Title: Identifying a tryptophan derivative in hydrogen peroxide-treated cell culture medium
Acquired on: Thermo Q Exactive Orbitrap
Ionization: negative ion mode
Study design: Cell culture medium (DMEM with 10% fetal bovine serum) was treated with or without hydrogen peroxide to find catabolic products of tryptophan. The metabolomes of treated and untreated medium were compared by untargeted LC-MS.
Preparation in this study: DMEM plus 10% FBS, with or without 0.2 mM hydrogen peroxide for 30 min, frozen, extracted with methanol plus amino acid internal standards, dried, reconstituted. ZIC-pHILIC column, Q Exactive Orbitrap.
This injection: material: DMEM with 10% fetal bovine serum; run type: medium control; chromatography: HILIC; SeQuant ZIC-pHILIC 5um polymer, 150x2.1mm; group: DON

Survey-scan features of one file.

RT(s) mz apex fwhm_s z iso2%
223 172.0508 5.4e4 17 - -
223 168.0493 5.3e4 98 - -
223 185.0461 5.3e4 12 - -
223 176.0457 5.2e4 15 - -
223 173.0572 5.1e4 27 - -
223 143.0816 5.0e4 5 - -
223 170.0715 4.6e4 19 - -
223 270.1110 4.5e4 15 - -
223 162.0412 4.5e4 12 - -
223 212.0572 4.2e4 22 - -
223 186.0414 4.2e4 14 - -
223 156.0306 4.1e4 12 - -
223 249.0893 4.1e4 73 - -
223 116.9274 4.0e4 37 - -
223 107.0603 3.9e4 12 - -
223 178.0807 3.9e4 17 - -
223 259.0949 3.8e4 27 - -
223 192.0659 3.8e4 47 - -
223 123.0382 3.7e4 15 - -
223 91.0300 3.7e4 9 - -
223 131.0604 3.7e4 71 - -
223 203.0568 3.5e4 60 - -
223 246.0995 3.3e4 43 - -
223 279.0847 3.0e4 10 - -
223 256.2363 2.9e4 47 - -
223 132.0829 2.6e4 13 - -
223 233.1543 2.2e4 15 - -
223 109.0597 2.2e4 13 - -
224 112.9634 1.6e5 9 - -
224 171.0113 7.4e4 19 - -
224 180.0328 6.3e4 17 - -
224 197.9683 6.2e4 16 - -
224 120.0568 3.1e4 8 - -
225 234.0769 3.9e4 15 - -
227 215.1045 5.0e4 15 - -
227 190.0614 2.7e4 14 - -
227 141.0197 2.3e4 11 - -
228 120.6340 6.0e4 5 - -
228 106.0995 5.9e4 6 - -
228 179.0107 5.2e4 13 - -
228 213.0775 4.7e4 32 - -
228 151.0004 4.5e4 9 - -
228 184.9672 4.0e4 32 - -
228 105.9805 4.0e4 8 - -
228 138.0186 3.5e4 17 - -
228 296.1265 3.5e4 5 - -
228 94.9967 2.7e4 16 - -
228 185.1175 2.7e4 13 - -
228 124.0393 2.4e4 14 - -
228 254.1047 2.4e4 19 - -
229 141.0182 5.3e4 12 - -
229 103.0753 3.5e4 12 - -
230 91.0378 9.8e4 19 - -
233 294.9038 2.1e4 8 - -
234 166.9773 5.6e4 5 - -
234 250.0366 3.6e4 42 - -
234 136.0394 2.4e4 23 - -
236 293.1761 3.0e4 31 - -
236 102.0631 2.7e4 39 - -
236 179.0341 2.5e4 10 - -
236 242.0069 2.1e4 13 - -
236 99.0440 1.9e4 10 - -
236 174.9539 1.9e4 18 - -
236 93.9998 1.6e4 6 - -
237 125.1078 4.3e4 10 - -
237 215.9459 3.6e4 12 - -
237 178.0536 2.0e4 15 - -
238 209.0450 5.3e4 47 - -
238 181.9732 4.4e4 26 - -
239 278.1160 3.6e4 56 - -
239 108.0443 3.4e4 90 - -
239 206.1042 2.8e4 75 - -
239 141.0547 2.3e4 17 - -
239 248.1151 2.1e4 9 - -
239 85.0032 2.1e4 9 - -
239 305.0240 2.1e4 18 - -
239 241.0728 1.9e4 19 - -
241 109.0599 2.4e4 8 - -
241 122.0236 1.9e4 18 - -
241 311.1689 1.8e4 21 - -
242 202.1092 2.5e4 16 - -
243 174.0858 4.0e4 69 - -
245 178.0502 5.7e4 47 - -
245 325.1846 2.3e4 22 - -
245 129.0447 2.2e4 25 - -
246 93.0179 1.1e5 19 - -
246 242.1158 2.6e4 26 - -
246 281.1157 2.5e4 12 - -
246 135.9699 2.4e4 34 - -
246 280.0954 2.3e4 25 - -
249 91.0056 4.0e4 9 - -
249 94.9631 3.3e4 9 - -
249 97.0648 2.1e4 18 - -
250 105.0585 5.2e4 43 - -
250 91.0389 4.5e4 31 - -
250 156.9421 4.4e4 39 - -
250 228.0999 4.1e4 29 - -
250 181.0512 3.5e4 73 - -
250 250.0845 3.3e4 95 - -
250 353.0493 3.3e4 23 - -
